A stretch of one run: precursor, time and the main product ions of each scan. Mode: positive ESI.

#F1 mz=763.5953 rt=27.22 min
strong (>30%): 184.0820 185.0850 186.0800
medium (5-30%): 86.0390
weak (<5%): 87.1061 104.1140 124.9760 187.0710 286.3511

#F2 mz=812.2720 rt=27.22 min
strong (>30%): 183.9240
weak (<5%): 185.9671 506.4101 524.4200 528.3890 629.6270

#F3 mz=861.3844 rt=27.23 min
strong (>30%): 88.1190
medium (5-30%): 86.0301 87.0880 146.9290 184.1000 656.5520 676.5721 677.5590 678.5950 802.6050
weak (<5%): 133.1031 185.9981 284.0090 300.2200 301.1170 502.3241 679.1030 801.5710

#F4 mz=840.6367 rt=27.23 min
strong (>30%): 184.0491 185.0341
medium (5-30%): 86.0120 186.0690
weak (<5%): 87.0590 125.0220 187.0550

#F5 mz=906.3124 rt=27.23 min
strong (>30%): 285.0750 298.9670 355.0880 358.9830
medium (5-30%): 90.9830 149.0380 184.0551 223.2470 225.0040 238.9220 304.0391 340.9890 359.3810 371.4160 429.1970 506.3560 552.5601 629.5790

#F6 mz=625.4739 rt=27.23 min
strong (>30%): 513.4030 569.4641
medium (5-30%): 149.0141 221.0551 222.0901 224.9910 225.9130 239.0680 240.1171 295.1000 296.1610 299.0790 370.0460 457.2610
weak (<5%): 97.1170 167.0301 299.8970 339.3841

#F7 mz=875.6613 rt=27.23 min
strong (>30%): 184.0560 185.0590
medium (5-30%): 85.0831 86.0780 186.1301 692.4750 816.5970
weak (<5%): 100.0870 104.0801 124.9570 162.9601 306.0690 352.0851 464.3010 601.1810 602.7250 691.3610 790.5300

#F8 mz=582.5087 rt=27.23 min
strong (>30%): 285.3150 311.1161 337.3200 339.2720 547.5040
medium (5-30%): 71.0230 95.0221 123.1610 189.1240 198.0491 264.2131 283.1860 285.7170 313.1471 341.3630 412.0161 435.9581 529.4111

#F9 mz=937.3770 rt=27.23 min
strong (>30%): 86.1060 184.1530 242.0651 285.9320 385.0030 447.3950 506.3951 552.4460
medium (5-30%): 121.0640 163.0461 198.9950 259.7830 269.0680 502.9270 506.7110 560.5840 562.5220 572.2150

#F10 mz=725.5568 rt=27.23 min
strong (>30%): 361.2860 542.5140 666.5731 725.5570
medium (5-30%): 81.0150 91.0671 95.1300 97.1300 121.1020 129.0150 147.0280 184.0390 185.0550 269.1320 361.9940 362.3460 364.1750 365.2210

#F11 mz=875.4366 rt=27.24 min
strong (>30%): 184.0491 373.2380
medium (5-30%): 85.1171 86.0050 102.1391 103.0640 185.0561 195.9520 222.9571 351.3200 353.2070 389.0391 399.0110 491.7851 600.0790 636.8301 694.5530 809.7920

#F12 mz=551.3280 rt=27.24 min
strong (>30%): 439.2960 495.3210
medium (5-30%): 327.1451 383.1900
weak (<5%): 221.1030 239.1550 240.1391 438.8270 494.8380

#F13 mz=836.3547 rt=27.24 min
strong (>30%): 183.9100
weak (<5%): 506.3481 524.4570 552.3730 653.5820

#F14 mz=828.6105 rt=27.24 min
strong (>30%): 184.0831 645.5620
medium (5-30%): 146.9550 185.1650 502.2301 769.4761
weak (<5%): 185.9260 198.1590 504.4390 506.5540 507.3340 514.4130 528.3210 550.5920 560.4860 623.3660 623.7480 716.5040

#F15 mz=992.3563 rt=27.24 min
strong (>30%): 314.3500 315.1500 774.4370 776.1940
medium (5-30%): 121.0660 179.9340 184.1470 201.9980 316.2061 365.7531 373.7680 427.4500 437.2230 528.6871 531.0540 775.4260 775.8250 861.6280

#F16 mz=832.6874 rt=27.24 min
strong (>30%): 184.1180 649.5681
medium (5-30%): 146.9691 627.5440 773.6011
weak (<5%): 71.0340 124.8941 185.0271 186.0680 341.3050 489.2610 648.5831

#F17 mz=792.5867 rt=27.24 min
strong (>30%): 315.3170 775.3940
weak (<5%): 184.2290

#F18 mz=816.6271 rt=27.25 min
strong (>30%): 184.1300 185.0190 186.0630
medium (5-30%): 86.1061 187.1131
weak (<5%): 87.0891 125.0100 188.0340 757.5170

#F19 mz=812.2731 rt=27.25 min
strong (>30%): 183.9300
weak (<5%): 105.9510 126.9950 185.9220 506.4220 507.4230 524.4140 525.4050 529.4041 630.5831

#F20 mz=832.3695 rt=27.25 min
strong (>30%): 184.1100 649.5710
medium (5-30%): 86.1121 146.9671 184.9980 355.0420 627.6200 773.4310 773.7521
weak (<5%): 125.0871 186.1061 221.0940 239.0531 299.0700 341.2560 358.9600 415.0701 489.1190

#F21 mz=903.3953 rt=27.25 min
strong (>30%): 130.0180 183.9880 265.7240 312.8251 636.3700 652.5510 843.3250
medium (5-30%): 88.0640 174.9460 242.2501 278.2330 285.9450 301.2660 361.1040 401.4880 402.2301 528.8090 775.5511

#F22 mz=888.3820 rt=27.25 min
strong (>30%): 116.1450 184.0910 242.0420 285.8540 351.9571 502.2560 502.7100 503.3430 506.3381 843.5240
medium (5-30%): 86.0241 242.8580 286.2890 314.1930 325.0030 338.2450 629.5981 703.3550

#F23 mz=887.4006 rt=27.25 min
strong (>30%): 114.1070 184.0761 341.1771 528.3160 604.6140 627.6031
medium (5-30%): 95.1230 236.9560 262.9470 267.9230 285.8310 340.2410 365.1200 383.3260 442.2400 554.2820 675.7541 774.7770

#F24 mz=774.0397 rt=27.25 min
strong (>30%): 315.4650 316.2840
medium (5-30%): 314.6170
weak (<5%): 71.1851 74.2480 85.2401 104.2241 184.2550

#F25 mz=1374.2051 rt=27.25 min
strong (>30%): 382.7400 410.7000 452.7841 467.8290 494.8491 509.8820 536.7650 618.9460
medium (5-30%): 397.9060 425.9420 495.2700 496.7350 508.9071 523.8930 618.0090 618.6240 619.4360 955.0920

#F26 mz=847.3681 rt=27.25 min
strong (>30%): 184.1230
medium (5-30%): 74.0480 86.0480 185.0990 354.9620
weak (<5%): 75.0420 124.9581 186.1000 225.1951 225.9491 240.0420 285.8680 299.0110 356.1400 358.8090 507.2470 589.6000 666.6880

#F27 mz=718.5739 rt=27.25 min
strong (>30%): 184.1221
medium (5-30%): 185.0910 578.6100
weak (<5%): 86.0780 124.9800 577.5490

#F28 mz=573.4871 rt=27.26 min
strong (>30%): 262.2621
medium (5-30%): 67.0870 70.9550 81.0921 83.0270 85.0561 93.0390 95.1110 107.0761 111.0411 121.1290 135.0400 250.3060 264.2031 280.3370 314.3630 518.2730 556.4781

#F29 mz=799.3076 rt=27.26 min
strong (>30%): 184.0320 675.6160
medium (5-30%): 146.9821 185.0660 186.0210
weak (<5%): 86.0930 95.0380 125.0550 186.9770 515.3771 653.5730 740.6640

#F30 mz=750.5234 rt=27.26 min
strong (>30%): 88.1121 184.0840
medium (5-30%): 185.0510 186.0280 361.2701
weak (<5%): 81.0940 91.0431 93.0710 95.0370 121.1261 133.1031 147.0311 364.2570 387.3191 390.3970 626.6050

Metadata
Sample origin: Homo sapiens
Mass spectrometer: Orbitrap Eclipse
Preparation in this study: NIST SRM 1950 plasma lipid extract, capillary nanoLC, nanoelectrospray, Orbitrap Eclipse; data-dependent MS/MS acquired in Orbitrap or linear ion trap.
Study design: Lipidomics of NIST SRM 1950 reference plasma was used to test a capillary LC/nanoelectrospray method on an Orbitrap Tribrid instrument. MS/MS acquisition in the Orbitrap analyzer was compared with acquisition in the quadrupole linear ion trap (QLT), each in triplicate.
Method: MS/MS in quadrupole linear ion trap
Material: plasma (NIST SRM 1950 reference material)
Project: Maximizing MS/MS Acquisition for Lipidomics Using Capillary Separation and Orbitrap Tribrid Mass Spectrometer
